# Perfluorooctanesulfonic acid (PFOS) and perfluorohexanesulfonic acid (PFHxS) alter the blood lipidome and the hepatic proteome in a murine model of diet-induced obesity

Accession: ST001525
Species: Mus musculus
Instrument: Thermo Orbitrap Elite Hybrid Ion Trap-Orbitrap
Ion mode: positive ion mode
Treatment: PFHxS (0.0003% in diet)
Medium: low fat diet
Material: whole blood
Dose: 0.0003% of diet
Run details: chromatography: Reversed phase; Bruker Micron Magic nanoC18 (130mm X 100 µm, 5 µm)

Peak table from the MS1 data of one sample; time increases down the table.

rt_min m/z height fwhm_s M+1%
52.85 572.553 3.0e3 73 -
52.85 369.140 2.0e3 46 -
52.85 625.517 1.5e3 118 -
52.85 625.085 1.4e3 64 -
52.85 481.262 1.3e3 76 -
52.85 382.044 1.3e3 118 -
52.85 408.909 1.3e3 41 -
52.85 367.194 1.2e3 45 -
52.85 412.778 1.1e3 39 -
52.85 504.306 1.1e3 55 -
52.85 620.944 9.1e2 91 -
52.91 418.880 9.7e3 50 -
52.91 912.523 5.3e3 84 -
52.91 459.906 4.2e3 58 -
52.91 436.890 3.9e3 50 -
52.91 549.486 3.4e3 94 -
52.91 911.143 1.9e3 97 -
52.91 392.157 1.7e3 58 -
52.91 598.060 1.5e3 76 -
52.91 677.296 1.4e3 109 -
52.91 755.539 1.3e3 85 -
52.91 413.077 1.3e3 93 -
52.91 359.240 1.2e3 29 -
52.91 724.495 9.9e2 67 -
52.96 601.518 1.7e3 106 -
52.96 626.195 1.5e3 91 -
52.96 554.854 1.5e3 60 -
52.96 708.540 1.5e3 51 -
52.96 826.593 8.3e2 32 -
52.96 800.578 8.1e2 32 -
53.00 483.248 4.4e3 37 26
53.00 505.347 4.1e3 85 -
53.00 464.313 4.0e3 81 28
53.00 672.278 3.5e3 46 28
53.00 569.540 2.5e3 69 -
53.00 712.562 1.7e3 90 -
53.00 367.882 1.5e3 46 -
53.00 616.181 1.4e3 55 -
53.00 406.172 1.3e3 50 -
53.00 792.565 1.2e3 89 -
53.00 913.143 1.1e3 87 -
53.00 599.502 1.1e3 74 -
53.00 546.249 9.9e2 28 -
53.00 363.172 7.4e2 47 -
53.06 579.917 1.8e3 69 -
53.06 414.270 1.4e3 73 -
53.06 597.928 1.1e3 87 -
53.06 650.402 1.1e3 59 -
53.06 1187.307 1.0e3 98 -
53.11 575.502 4.6e3 94 48
53.11 425.288 3.4e3 73 -
53.11 599.252 1.9e3 94 -
53.11 629.549 1.4e3 97 -
53.11 552.344 1.3e3 29 -
53.11 477.916 1.2e3 83 -
53.11 938.538 1.2e3 85 -
53.11 772.548 1.1e3 56 -
53.11 623.502 9.7e2 51 -
53.11 644.389 9.7e2 25 -
53.18 449.149 5.8e3 24 -
53.18 764.542 4.5e3 80 47
53.18 507.121 2.8e3 46 -
53.18 601.088 2.2e3 24 -
53.18 493.113 1.7e3 20 -
53.18 490.329 1.4e3 64 -
53.18 656.317 1.4e3 106 -
53.18 570.355 1.4e3 82 -
53.18 861.525 1.3e3 80 -
53.18 635.384 1.2e3 74 -
53.18 437.235 1.1e3 51 -
53.18 660.422 1.0e3 39 -
53.18 753.560 9.5e2 25 -
53.18 685.563 8.8e2 39 -
53.18 780.509 8.6e2 35 -
53.18 637.426 8.1e2 32 -
53.18 876.594 7.9e2 42 -
53.26 913.526 2.6e3 80 -
53.26 763.180 1.4e3 98 -
53.26 798.599 1.1e3 28 -
53.26 869.608 1.1e3 43 -
53.26 774.527 9.7e2 17 -
53.26 591.358 9.4e2 46 -
53.26 833.587 7.4e2 23 -
53.34 785.511 1.4e3 78 -
53.34 814.558 1.4e3 115 -
53.34 435.308 1.3e3 74 -
53.34 508.339 1.1e3 82 -
53.34 730.538 1.0e3 46 -
53.34 899.542 9.7e2 46 -
53.40 767.463 1.5e3 58 -
53.40 858.584 1.5e3 76 -
53.40 816.573 1.4e3 121 -
53.40 838.196 1.0e3 41 -
53.40 665.421 9.9e2 50 -
53.40 857.573 9.4e2 39 -
53.40 813.618 9.2e2 68 -
53.40 719.542 8.5e2 54 -
53.40 803.243 8.0e2 41 -
53.42 357.072 8.4e3 19 28
53.42 655.314 4.3e3 92 -
